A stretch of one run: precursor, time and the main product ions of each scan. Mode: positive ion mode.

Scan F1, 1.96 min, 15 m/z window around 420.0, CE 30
MZ	relative abundance
51.9407	9
55.9351	9
57.0706	37
70.0658	10
71.0862	91
80.5741	8
84.0811	10
85.1016	48
127.1485	19
149.0232	100
208.8836	9
234.0739	10
336.8020	11
398.8357	9

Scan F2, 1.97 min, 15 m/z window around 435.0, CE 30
MZ	relative abundance
51.9407	100
57.0710	40
77.0185	41
77.6312	46
92.7371	42
103.0528	43
132.5125	46
193.4406	49
208.8822	52
278.9985	49
327.8608	64
336.8036	75

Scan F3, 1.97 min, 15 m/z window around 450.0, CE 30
MZ	relative abundance
51.9407	44
79.0220	39
84.0810	27
99.5511	28
149.0233	100
328.4604	32
336.8030	63
354.8174	29
358.7490	29
411.4193	35
424.7727	44
428.1349	51
445.1573	44
448.8081	31

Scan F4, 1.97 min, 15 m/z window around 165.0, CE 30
MZ	relative abundance
55.9351	27
56.9430	27
61.0114	34
72.9377	53
84.9602	100
90.9481	67
104.9636	36
108.9585	26
120.0809	45
122.9740	29
123.9454	32
132.9585	48
150.9689	32
157.0106	77

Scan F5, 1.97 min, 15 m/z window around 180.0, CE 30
MZ	relative abundance
55.9352	9
61.0114	30
72.9377	23
79.0218	44
89.9403	9
90.9481	26
125.9610	14
132.9589	15
134.9560	59
136.9526	10
150.9510	100
152.9665	61
168.9614	52
173.0055	17

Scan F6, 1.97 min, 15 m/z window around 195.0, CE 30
MZ	relative abundance
55.9352	48
72.9378	61
89.0602	58
90.9482	65
132.9586	51
134.9560	61
150.9510	100
152.9664	67
157.0105	49
168.9614	52
177.9564	54
184.9696	64
185.0057	67
194.1173	70

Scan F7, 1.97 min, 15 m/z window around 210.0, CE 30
MZ	relative abundance
51.9407	39
55.9351	43
61.0114	73
72.9377	64
90.9481	83
134.9561	46
150.9510	79
152.9664	42
157.0106	84
168.9614	43
196.9325	100
196.9566	41
202.9637	75
203.0161	76

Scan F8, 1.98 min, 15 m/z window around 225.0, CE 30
MZ	relative abundance
51.9408	10
72.9378	12
84.9602	28
90.9481	13
93.0702	18
95.0495	10
165.0545	15
192.9102	13
192.9623	15
196.9323	30
208.8831	11
210.9208	14
224.1279	35
224.9271	100

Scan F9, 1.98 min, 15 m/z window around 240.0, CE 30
MZ	relative abundance
72.9391	6
90.9497	5
120.0809	11
166.0862	12
180.8878	11
196.9325	5
197.8905	6
208.8829	25
215.9014	9
218.8681	5
224.8983	11
224.9271	21
226.8934	100
236.8777	9

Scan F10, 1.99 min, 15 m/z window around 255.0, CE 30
MZ	relative abundance
51.9407	36
55.9352	23
72.9377	28
90.9481	27
134.9560	36
150.9510	53
152.9665	39
168.9614	24
178.9457	64
196.9563	100
218.8683	41
224.9270	35
226.8943	27
253.8804	27

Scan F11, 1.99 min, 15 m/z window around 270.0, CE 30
MZ	relative abundance
51.9407	35
55.9351	25
180.8880	25
197.8907	21
208.8831	41
213.8858	20
215.9013	22
218.8682	62
219.8749	37
226.8933	100
236.8779	37
254.8879	31
264.8722	27
264.9127	31

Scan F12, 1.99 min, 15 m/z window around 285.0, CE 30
MZ	relative abundance
51.9407	46
208.8831	48
218.8680	88
219.8745	37
224.9269	61
226.8936	100
236.8776	39
253.8804	38
254.8880	37
264.8722	34
274.9101	64
282.8833	34
284.8938	32
284.9309	38

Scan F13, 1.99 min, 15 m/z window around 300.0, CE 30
MZ	relative abundance
51.9407	44
72.9376	22
208.8826	58
218.8680	75
219.8745	35
224.9273	38
225.8855	33
226.8937	100
236.8783	52
254.8884	55
264.8727	27
268.9047	43
274.9099	36
282.8838	22

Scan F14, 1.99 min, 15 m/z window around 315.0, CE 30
MZ	relative abundance
51.9407	31
61.0112	34
72.9377	33
77.0423	39
91.0580	53
93.0372	65
150.9509	32
178.9457	40
196.9565	40
218.8682	37
226.8932	67
256.0898	63
264.8731	32
313.1473	100

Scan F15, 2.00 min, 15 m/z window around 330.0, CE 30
MZ	relative abundance
72.0814	20
72.9377	20
93.0370	31
136.0616	100
150.9511	23
167.0724	23
182.0962	84
196.9564	22
226.8933	40
254.8897	20
264.8726	31
282.8839	19
314.8667	36
328.2375	30

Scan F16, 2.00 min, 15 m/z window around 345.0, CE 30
MZ	relative abundance
51.9408	14
59.0319	15
61.0112	20
75.0267	19
77.0423	57
79.0216	22
91.0579	67
93.0371	89
105.0733	18
136.0619	18
226.8937	13
329.3232	100
330.3263	25
343.3383	13

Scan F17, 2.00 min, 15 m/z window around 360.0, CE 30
MZ	relative abundance
51.9407	48
55.9351	34
72.9378	30
197.8912	28
226.8923	77
254.8889	55
287.8311	31
297.8178	28
308.8069	30
314.8676	38
326.8169	29
334.8748	28
336.8033	100
352.8465	45

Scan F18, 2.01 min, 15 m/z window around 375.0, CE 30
MZ	relative abundance
51.9406	67
55.9352	33
89.0599	24
91.7547	26
208.8828	43
226.8942	100
254.8873	31
264.8742	29
308.8081	31
314.8671	56
336.8026	35
350.8477	26
352.8459	75
362.8748	33

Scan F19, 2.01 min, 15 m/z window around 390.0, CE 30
MZ	relative abundance
51.9407	28
55.9352	17
57.0707	21
71.0862	20
81.0341	16
90.9484	14
91.7550	15
149.0231	100
167.0341	21
226.8939	24
264.8723	14
308.8086	22
336.8024	22
381.7962	20

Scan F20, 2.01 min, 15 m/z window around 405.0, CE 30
MZ	relative abundance
51.9407	61
57.9356	31
72.9376	30
191.1182	91
208.8836	58
226.8931	100
254.8880	30
264.8721	33
282.8826	39
308.8085	39
318.7954	28
324.8775	31
336.8029	78
352.8477	37

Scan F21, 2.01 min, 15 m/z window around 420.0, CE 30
MZ	relative abundance
51.9407	15
57.0706	39
71.0862	91
84.9604	9
85.1016	48
120.7094	8
125.4596	8
127.1483	9
149.0233	100
150.0269	7
226.8920	9
264.8730	9
312.2983	8
324.8530	8

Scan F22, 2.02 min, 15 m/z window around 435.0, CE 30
MZ	relative abundance
51.9407	84
57.9356	61
79.7711	49
136.4949	52
220.5364	57
226.8943	100
289.4356	57
292.5744	52
297.8157	67
308.8082	49
309.8162	60
317.7641	50
321.8162	61
336.8027	72

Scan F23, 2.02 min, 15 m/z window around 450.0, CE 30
MZ	relative abundance
51.9406	50
70.0658	26
79.0217	29
84.0814	35
108.0095	28
112.0042	27
149.0231	100
222.1059	29
330.8102	32
336.8037	50
354.8163	32
424.7818	35
428.1340	72
445.1585	80

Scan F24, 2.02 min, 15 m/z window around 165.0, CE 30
MZ	relative abundance
56.9429	28
61.0113	32
72.9377	52
84.9602	100
90.9481	73
102.9705	27
104.9635	34
122.9740	26
123.9453	33
132.9584	47
150.9687	34
157.0105	78
158.9900	25
162.0548	38

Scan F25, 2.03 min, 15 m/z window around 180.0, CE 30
MZ	relative abundance
61.0113	31
72.9377	24
79.0217	43
89.9402	10
90.9481	25
107.9505	9
125.9609	16
132.9587	15
134.9559	57
136.9526	11
150.9509	100
152.9664	61
168.9613	52
173.0054	19

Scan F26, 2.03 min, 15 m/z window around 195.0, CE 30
MZ	relative abundance
162.0548	100
163.0582	10
190.0496	66
191.0530	8

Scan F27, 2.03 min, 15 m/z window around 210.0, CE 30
MZ	relative abundance
51.9407	37
55.9351	46
61.0113	57
72.9377	66
90.9481	71
150.9509	74
152.9667	40
157.0106	71
168.9613	39
180.9613	33
196.9324	100
196.9566	40
202.9633	77
203.0162	60

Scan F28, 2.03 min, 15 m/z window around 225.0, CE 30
MZ	relative abundance
58.0659	10
72.9377	10
84.9601	27
90.9481	12
93.0702	18
95.0495	12
165.0544	15
192.9105	14
192.9619	17
196.9323	31
208.8830	11
210.9209	13
224.1279	35
224.9269	100

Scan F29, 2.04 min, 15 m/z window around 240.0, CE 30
MZ	relative abundance
72.9392	6
90.9496	5
166.0863	4
180.8879	12
196.9324	5
197.8906	7
208.8829	25
215.9015	9
218.8683	5
224.8984	13
224.9272	21
225.8993	4
226.8934	100
236.8777	9

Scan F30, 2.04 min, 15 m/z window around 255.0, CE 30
MZ	relative abundance
51.9407	35
55.9351	24
72.9377	29
90.9481	25
134.9560	32
150.9509	50
152.9666	36
168.9614	25
178.9458	58
196.9563	100
218.8683	38
224.9274	34
226.8939	24
253.8804	23

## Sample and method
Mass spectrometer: Thermo Q Exactive Orbitrap
This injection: material: small molecule standard mixes; method: positive ion mode, C18 reversed phase; run type: standard; pulldowngroup: standards; sample source: standards (STD)
Study: The native small molecule interaction landscape of transcription factors and essential enzymes in E. coli
